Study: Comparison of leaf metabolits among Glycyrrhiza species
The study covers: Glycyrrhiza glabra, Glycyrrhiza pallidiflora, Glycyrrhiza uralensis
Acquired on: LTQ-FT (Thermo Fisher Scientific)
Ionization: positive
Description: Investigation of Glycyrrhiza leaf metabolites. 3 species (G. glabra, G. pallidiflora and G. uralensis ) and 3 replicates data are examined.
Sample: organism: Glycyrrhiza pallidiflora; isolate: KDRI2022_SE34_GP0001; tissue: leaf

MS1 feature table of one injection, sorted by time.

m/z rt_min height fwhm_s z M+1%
654.297 25.98 1.9e4 11 - -
409.172 26.00 7.5e4 11 1 28
773.397 26.00 6.0e4 7 1 59
777.392 26.00 5.7e4 7 1 40
404.217 26.00 4.7e4 11 1 29
377.042 26.00 4.4e4 28 - -
593.332 26.00 4.4e4 9 - -
566.159 26.00 4.2e4 17 - -
408.212 26.00 3.8e4 11 - -
795.337 26.00 3.7e4 7 1 49
413.167 26.00 3.7e4 9 - -
803.368 26.00 3.7e4 6 - -
995.476 26.00 2.6e4 13 - -
225.149 26.00 2.6e4 6 - -
369.191 26.00 2.4e4 11 - -
597.327 26.00 2.2e4 7 - -
643.357 26.00 2.1e4 11 - -
380.022 26.00 2.1e4 386 - -
794.378 26.00 2.0e4 7 - -
254.104 26.00 2.0e4 11 - -
459.184 26.02 7.6e4 13 1 22
597.267 26.02 3.9e4 9 2 76
404.170 26.02 3.5e4 6 - -
791.327 26.02 3.4e4 12 1 46
535.145 26.02 2.2e4 28 - -
794.403 26.02 1.9e4 11 - -
519.244 26.02 1.8e4 10 - -
786.413 26.05 8.5e4 10 1 32
790.408 26.05 3.7e4 12 1 33
791.354 26.05 2.8e4 10 1 68
716.368 26.05 2.4e4 6 - -
786.371 26.05 2.2e4 6 1 64
589.322 26.05 1.8e4 6 - -
454.229 26.08 9.6e4 12 1 19
795.363 26.08 5.1e4 12 - -
400.207 26.08 4.9e4 13 - -
473.105 26.08 4.8e4 9 - -
405.162 26.08 4.8e4 13 - -
330.174 26.08 4.5e4 8 - -
400.214 26.08 3.9e4 13 - -
383.192 26.08 3.2e4 9 - -
402.165 26.08 3.1e4 8 - -
565.134 26.08 2.7e4 17 1 32
782.362 26.08 2.7e4 9 - -
805.275 26.08 2.4e4 14 - -
787.342 26.08 2.0e4 11 - -
389.216 26.11 9.2e4 8 - -
309.998 26.11 5.0e4 8 - -
787.317 26.11 4.8e4 9 - -
854.345 26.11 2.4e4 9 - -
639.347 26.11 2.2e4 9 - -
405.179 26.11 2.0e4 7 - -
782.388 26.11 1.9e4 7 - -
850.335 26.14 7.4e4 12 1 46
793.384 26.14 4.3e4 10 1 47
850.286 26.14 1.8e4 10 - -
380.032 26.18 6.0e4 19 - -
918.268 26.18 4.6e4 11 - -
389.222 26.18 3.0e4 9 - -
379.039 26.18 2.9e4 31 - -
901.241 26.18 2.9e4 9 - -
1059.398 26.18 2.7e4 11 - -
451.130 26.18 2.6e4 13 - -
855.272 26.18 2.6e4 10 - -
788.429 26.18 2.3e4 9 - -
487.215 26.18 1.9e4 13 - -
468.150 26.21 1.0e5 13 1 18
923.223 26.21 6.8e4 11 1 57
451.110 26.21 5.9e4 15 - -
861.317 26.21 5.7e4 11 1 39
389.207 26.21 5.5e4 13 1 20
697.162 26.21 5.2e4 11 1 46
289.071 26.21 5.2e4 15 - -
856.361 26.21 4.3e4 13 - -
473.091 26.21 3.8e4 13 1 25
411.188 26.21 2.9e4 15 - -
799.410 26.21 2.6e4 9 - -
235.181 26.25 9.3e4 9 - -
451.119 26.25 4.3e4 15 - -
773.174 26.25 3.4e4 11 1 47
773.201 26.25 3.2e4 9 1 64
795.197 26.29 4.8e4 11 - -
371.207 26.29 4.6e4 9 - -
473.170 26.29 2.0e4 11 - -
553.156 26.33 5.6e4 39 1 34
627.156 26.33 3.4e4 12 - -
575.138 26.33 2.9e4 17 - -
271.188 26.33 2.5e4 16 - -
793.202 26.33 2.0e4 15 - -
851.219 26.33 1.8e4 18 - -
788.246 26.36 2.3e4 18 - -
330.174 26.39 5.4e4 9 - -
235.181 26.42 8.8e4 7 - -
414.218 26.50 2.6e4 5 - -
235.181 26.52 9.0e4 6 - -
271.188 26.52 2.9e4 43 - -
475.185 26.52 1.9e4 6 - -
413.203 26.55 5.4e4 10 1 17
413.210 26.55 3.6e4 10 - -
408.248 26.55 2.8e4 9 - -
